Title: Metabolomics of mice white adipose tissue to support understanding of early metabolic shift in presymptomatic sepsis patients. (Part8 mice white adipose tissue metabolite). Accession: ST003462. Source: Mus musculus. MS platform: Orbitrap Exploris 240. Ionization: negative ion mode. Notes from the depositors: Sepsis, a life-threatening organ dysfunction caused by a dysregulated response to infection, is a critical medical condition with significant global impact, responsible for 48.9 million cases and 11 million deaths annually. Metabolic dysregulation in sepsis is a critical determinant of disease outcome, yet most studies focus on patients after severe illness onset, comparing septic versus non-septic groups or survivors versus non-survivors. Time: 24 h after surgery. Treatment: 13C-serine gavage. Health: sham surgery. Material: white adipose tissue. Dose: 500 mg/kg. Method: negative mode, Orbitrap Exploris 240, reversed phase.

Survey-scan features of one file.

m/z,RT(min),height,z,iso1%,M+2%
618.363,6.48,1.7e5,-,-,-
343.096,6.48,1.4e5,-,-,-
486.257,6.48,1.3e5,-,-,-
348.160,6.48,1.0e5,-,-,-
428.288,6.48,9.1e4,-,-,-
476.169,6.48,8.4e4,-,-,-
375.170,6.48,6.5e4,-,-,-
451.218,6.48,5.9e4,-,-,-
332.165,6.50,2.8e5,-,-,-
908.449,6.50,1.9e5,1,50,-
488.273,6.50,8.9e4,-,-,-
443.252,6.50,7.4e4,-,-,-
444.248,6.50,6.2e4,-,-,-
446.158,6.50,5.9e4,-,-,-
396.022,6.51,2.4e5,-,-,-
171.056,6.51,1.9e5,-,-,-
371.266,6.51,1.4e5,-,-,-
456.295,6.51,1.4e5,-,-,-
633.205,6.51,1.4e5,-,-,-
344.219,6.51,1.3e5,-,-,-
361.053,6.51,1.2e5,-,-,-
249.034,6.51,1.2e5,-,-,-
271.166,6.51,1.1e5,-,-,-
519.246,6.51,9.7e4,-,-,-
504.319,6.51,8.8e4,-,-,-
444.227,6.51,7.1e4,-,-,-
144.045,6.51,6.9e4,-,-,-
297.106,6.51,6.7e4,-,-,-
586.288,6.51,6.3e4,-,-,-
318.149,6.51,5.3e4,-,-,-
614.316,6.52,2.8e5,-,-,-
318.110,6.52,1.7e5,-,-,-
507.320,6.52,1.5e5,-,-,-
681.840,6.52,7.4e4,-,-,-
400.165,6.52,6.0e4,-,-,-
431.251,6.52,5.8e4,-,-,-
499.239,6.53,3.8e5,1,18,-
485.310,6.53,3.8e5,-,-,-
616.177,6.53,3.5e5,-,-,-
331.128,6.53,2.6e5,-,-,-
353.036,6.53,2.3e5,-,-,-
580.200,6.53,2.3e5,-,-,-
421.224,6.53,2.1e5,-,-,-
399.273,6.53,2.0e5,-,-,-
404.068,6.53,2.0e5,-,-,-
365.065,6.53,1.7e5,-,-,-
541.270,6.53,1.7e5,-,-,-
388.005,6.53,1.6e5,-,-,-
628.336,6.53,1.4e5,-,-,-
399.115,6.53,1.3e5,-,-,-
307.130,6.53,1.3e5,-,-,-
390.170,6.53,1.3e5,-,-,-
389.013,6.53,1.3e5,-,-,-
406.067,6.53,1.2e5,-,-,-
390.002,6.53,1.2e5,-,-,-
362.057,6.53,1.0e5,-,-,-
431.053,6.53,1.0e5,-,-,-
448.241,6.53,9.2e4,-,-,-
348.118,6.53,9.1e4,-,-,-
392.219,6.53,8.8e4,-,-,-
379.109,6.53,8.4e4,-,-,-
391.009,6.53,8.3e4,-,-,-
257.049,6.53,7.5e4,-,-,-
478.181,6.53,7.0e4,-,-,-
423.220,6.53,6.2e4,-,-,-
355.033,6.53,6.0e4,-,-,-
367.061,6.53,5.2e4,-,-,-
203.087,6.53,5.2e4,-,-,-
440.035,6.54,1.3e5,-,-,-
364.188,6.54,1.1e5,-,-,-
421.208,6.54,1.1e5,-,-,-
598.234,6.54,9.6e4,-,-,-
378.203,6.54,8.8e4,-,-,-
489.237,6.54,8.7e4,-,-,-
596.312,6.54,8.5e4,-,-,-
112.988,6.54,7.1e4,-,-,-
715.882,6.54,6.4e4,-,-,-
551.321,6.54,5.8e4,-,-,-
406.198,6.55,3.2e5,-,-,-
463.223,6.55,1.5e5,-,-,-
599.274,6.55,1.5e5,2,56,-
700.359,6.55,1.3e5,2,60,-
785.898,6.55,1.1e5,2,76,-
432.171,6.55,1.1e5,-,-,-
663.377,6.55,1.1e5,-,-,-
472.242,6.55,9.3e4,-,-,-
188.093,6.55,8.8e4,-,-,-
520.219,6.55,8.7e4,-,-,-
574.193,6.56,1.9e5,-,-,-
403.199,6.56,1.7e5,1,17,-
401.241,6.56,1.5e5,-,-,-
457.192,6.56,1.5e5,-,-,-
538.216,6.56,1.3e5,-,-,-
664.295,6.56,1.1e5,-,-,-
583.347,6.56,7.5e4,-,-,-
594.351,6.56,7.0e4,-,-,-
515.234,6.56,5.8e4,-,-,-
372.214,6.56,5.6e4,-,-,-
145.051,6.56,5.4e4,-,-,-
576.190,6.56,5.4e4,-,-,-
416.144,6.57,2.0e5,-,-,-
829.443,6.57,1.8e5,-,-,-
618.318,6.57,1.8e5,2,72,-
366.180,6.57,1.6e5,-,-,-
447.074,6.57,1.4e5,-,-,-
775.855,6.57,7.7e4,-,-,-
389.186,6.57,7.3e4,-,-,-
408.180,6.57,6.1e4,-,-,-
672.341,6.57,5.8e4,2,54,-
715.400,6.58,3.8e5,1,37,-
574.383,6.58,2.6e5,-,-,-
546.330,6.58,2.6e5,-,-,-
430.181,6.58,1.9e5,-,-,-
472.058,6.58,1.5e5,-,-,-
514.300,6.58,1.4e5,-,-,-
403.220,6.58,1.4e5,-,-,-
476.168,6.58,1.1e5,-,-,-
398.153,6.58,1.1e5,-,-,-
362.175,6.58,1.1e5,-,-,-
642.216,6.58,8.7e4,-,-,-
427.060,6.58,8.3e4,-,-,-
606.238,6.58,7.6e4,-,-,-
422.194,6.58,6.6e4,-,-,-
376.154,6.58,5.7e4,-,-,-
571.314,6.60,3.9e5,-,-,-
357.164,6.60,3.0e5,-,-,-
431.215,6.60,2.0e5,-,-,-
380.062,6.60,1.4e5,-,-,-
384.100,6.60,1.2e5,-,-,-
368.036,6.60,1.0e5,-,-,-
279.148,6.60,9.0e4,-,-,-
386.099,6.60,8.9e4,-,-,-
379.147,6.60,6.8e4,-,-,-
369.044,6.60,5.4e4,-,-,-
100.934,6.61,3.5e5,-,-,-
586.268,6.61,3.4e5,-,-,-
414.186,6.61,2.8e5,1,19,-
343.096,6.61,2.2e5,-,-,-
311.159,6.61,1.8e5,-,-,-
392.219,6.61,1.4e5,-,-,-
333.068,6.61,1.2e5,-,-,-
392.183,6.61,1.2e5,-,-,-
336.170,6.61,1.1e5,-,-,-
345.096,6.61,1.1e5,-,-,-
342.088,6.61,8.6e4,-,-,-
244.169,6.61,8.3e4,-,-,-
577.244,6.61,7.4e4,-,-,-
411.084,6.61,6.5e4,-,-,-
458.212,6.61,5.3e4,-,-,-
334.177,6.62,3.0e5,-,-,-
763.891,6.62,2.9e5,2,73,-
380.183,6.62,2.2e5,1,18,-
370.154,6.62,1.9e5,-,-,-
366.146,6.62,1.6e5,-,-,-
616.313,6.62,1.6e5,1,35,-
360.196,6.62,1.5e5,-,-,-
448.170,6.62,1.5e5,-,-,-
476.252,6.62,1.3e5,1,38,-
530.188,6.62,1.1e5,-,-,-
812.974,6.62,8.4e4,-,-,-
400.170,6.62,8.1e4,-,-,-
350.136,6.62,7.5e4,-,-,-
428.252,6.62,7.2e4,-,-,-
714.881,6.62,6.7e4,-,-,-
644.308,6.62,6.6e4,-,-,-
372.150,6.62,6.3e4,-,-,-
399.273,6.63,2.3e5,-,-,-
387.225,6.63,1.8e5,1,22,-
601.320,6.63,1.3e5,-,-,-
417.236,6.63,1.3e5,1,24,-
518.267,6.63,1.2e5,-,-,-
447.106,6.63,1.1e5,-,-,-
501.218,6.63,1.1e5,-,-,-
346.180,6.63,8.8e4,-,-,-
350.172,6.63,8.1e4,-,-,-
500.273,6.63,6.2e4,-,-,-
493.315,6.63,6.2e4,-,-,-
185.082,6.63,5.5e4,-,-,-
348.193,6.63,5.2e4,-,-,-
259.130,6.64,3.3e5,1,13,-
705.408,6.64,2.0e5,1,37,-
669.431,6.64,1.3e5,-,-,-
715.436,6.64,1.2e5,-,-,-
732.428,6.64,1.2e5,-,-,-
783.424,6.64,1.2e5,-,-,-
545.244,6.64,1.0e5,-,-,-
431.252,6.64,9.4e4,-,-,-
459.246,6.64,8.9e4,-,-,-
467.228,6.64,8.2e4,-,-,-
513.341,6.65,3.3e5,-,-,-
563.284,6.65,2.0e5,-,-,-
407.207,6.65,1.7e5,1,28,27
489.125,6.65,1.6e5,-,-,-
471.207,6.65,1.6e5,-,-,-
375.131,6.65,1.3e5,-,-,-
421.137,6.65,1.3e5,-,-,-
411.108,6.65,1.3e5,-,-,-
434.226,6.65,1.0e5,-,-,-
446.158,6.65,1.0e5,-,-,-
421.209,6.65,9.0e4,-,-,-
